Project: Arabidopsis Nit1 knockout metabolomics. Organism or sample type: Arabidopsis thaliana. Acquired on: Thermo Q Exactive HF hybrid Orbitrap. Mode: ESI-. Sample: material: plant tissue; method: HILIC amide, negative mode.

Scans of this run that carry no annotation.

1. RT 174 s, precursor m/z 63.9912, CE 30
> 25 %	63.9913

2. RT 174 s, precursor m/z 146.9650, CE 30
> 25 %	61.9870

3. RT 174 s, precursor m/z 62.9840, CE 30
> 25 %	62.9841	62.9911

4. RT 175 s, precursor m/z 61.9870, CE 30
> 25 %	61.9870

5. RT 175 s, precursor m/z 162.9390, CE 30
5–25 %	116.9197
> 25 %	61.9870

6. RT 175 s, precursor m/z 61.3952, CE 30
> 25 %	61.3938	61.8520

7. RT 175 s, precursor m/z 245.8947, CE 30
> 25 %	61.9870	199.9013	245.8948

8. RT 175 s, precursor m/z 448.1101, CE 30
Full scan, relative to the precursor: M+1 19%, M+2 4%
> 25 %	61.9870

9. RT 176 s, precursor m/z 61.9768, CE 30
> 25 %	61.9870

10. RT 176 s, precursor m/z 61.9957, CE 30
> 25 %	61.9870

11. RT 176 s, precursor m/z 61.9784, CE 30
> 25 %	61.9870

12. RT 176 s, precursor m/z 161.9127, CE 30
5–25 %	61.9870
> 25 %	115.9196	161.9128

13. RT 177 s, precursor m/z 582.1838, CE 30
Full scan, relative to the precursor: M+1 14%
> 25 %	61.9870

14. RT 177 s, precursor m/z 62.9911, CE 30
> 25 %	62.9841	62.9909

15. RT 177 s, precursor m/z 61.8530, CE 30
> 25 %	61.9870

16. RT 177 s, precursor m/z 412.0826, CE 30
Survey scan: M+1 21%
≤ 5 %	160.0219
5–25 %	187.0330
> 25 %	61.9871

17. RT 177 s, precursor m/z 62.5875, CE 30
≤ 5 %	62.9839	62.9910
> 25 %	61.9869

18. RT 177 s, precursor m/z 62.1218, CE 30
> 25 %	61.9870

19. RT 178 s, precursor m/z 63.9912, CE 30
> 25 %	63.9913

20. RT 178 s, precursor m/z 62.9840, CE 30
> 25 %	62.9841	62.9911

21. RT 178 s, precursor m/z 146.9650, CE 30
> 25 %	61.9871

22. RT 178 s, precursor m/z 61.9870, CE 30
> 25 %	61.9870

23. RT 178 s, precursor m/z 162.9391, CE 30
5–25 %	116.9197
> 25 %	61.9870

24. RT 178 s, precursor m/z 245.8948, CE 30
> 25 %	61.9870	199.9012	245.8948

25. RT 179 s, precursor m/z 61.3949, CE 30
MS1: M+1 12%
5–25 %	61.5795	61.5905
> 25 %	61.3959	61.8529

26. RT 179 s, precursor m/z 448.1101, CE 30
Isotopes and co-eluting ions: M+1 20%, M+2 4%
> 25 %	61.9870

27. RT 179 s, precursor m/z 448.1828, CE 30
> 25 %	61.9870

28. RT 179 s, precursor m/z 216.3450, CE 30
> 25 %	59.0125	85.0280	115.0033	124.8903	145.0128	188.8942

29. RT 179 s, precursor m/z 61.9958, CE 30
> 25 %	61.9870

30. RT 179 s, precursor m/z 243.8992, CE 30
> 25 %	61.9870	197.9060	243.8994

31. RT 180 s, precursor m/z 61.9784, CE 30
> 25 %	61.9870

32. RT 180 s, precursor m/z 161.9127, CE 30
5–25 %	61.9871
> 25 %	115.9196	161.9128

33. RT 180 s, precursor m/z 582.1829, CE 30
> 25 %	61.9870

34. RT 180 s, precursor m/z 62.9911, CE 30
> 25 %	62.9841	62.9909

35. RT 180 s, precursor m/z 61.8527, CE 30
> 25 %	61.9870

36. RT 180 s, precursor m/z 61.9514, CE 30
> 25 %	61.9870

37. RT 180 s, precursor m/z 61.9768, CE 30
> 25 %	61.9870

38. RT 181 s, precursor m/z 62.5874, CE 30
≤ 5 %	62.9839	62.9911
> 25 %	61.9869

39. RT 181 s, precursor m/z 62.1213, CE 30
> 25 %	61.9870

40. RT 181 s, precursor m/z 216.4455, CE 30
> 25 %	83.0133	85.0282	124.8902	188.8940

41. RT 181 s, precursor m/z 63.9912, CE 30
> 25 %	63.9913

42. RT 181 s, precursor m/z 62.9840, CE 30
> 25 %	62.9841	62.9910

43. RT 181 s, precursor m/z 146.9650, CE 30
> 25 %	61.9871

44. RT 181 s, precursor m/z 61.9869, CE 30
> 25 %	61.9870

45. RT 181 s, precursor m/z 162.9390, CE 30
5–25 %	116.9197
> 25 %	61.9870

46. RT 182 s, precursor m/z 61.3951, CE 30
5–25 %	61.7235
> 25 %	61.3929	61.3968	61.8535

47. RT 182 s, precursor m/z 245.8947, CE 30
> 25 %	61.9870	199.9012	245.8948

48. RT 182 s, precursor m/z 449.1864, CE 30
> 25 %	61.9870

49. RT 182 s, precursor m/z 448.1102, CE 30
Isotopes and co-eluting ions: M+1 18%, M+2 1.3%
> 25 %	61.9870

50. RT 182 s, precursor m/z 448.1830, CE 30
> 25 %	61.9870

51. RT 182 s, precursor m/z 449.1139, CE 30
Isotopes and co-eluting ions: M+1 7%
> 25 %	61.9870

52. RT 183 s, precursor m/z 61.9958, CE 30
> 25 %	61.9870

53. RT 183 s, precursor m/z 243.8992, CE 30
> 25 %	61.9870	197.9060	243.8993

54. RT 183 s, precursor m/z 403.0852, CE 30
> 25 %	61.9871

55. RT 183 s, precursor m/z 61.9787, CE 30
> 25 %	61.9870

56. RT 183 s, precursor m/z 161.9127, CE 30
5–25 %	61.9871
> 25 %	115.9196	161.9128

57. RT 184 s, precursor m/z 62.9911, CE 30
> 25 %	62.9841	62.9909

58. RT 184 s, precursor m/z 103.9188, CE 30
≤ 5 %	74.0234
> 25 %	103.9191

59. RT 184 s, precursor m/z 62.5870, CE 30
≤ 5 %	62.9839	62.9911
> 25 %	61.9869

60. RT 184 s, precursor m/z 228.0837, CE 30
> 25 %	61.9870
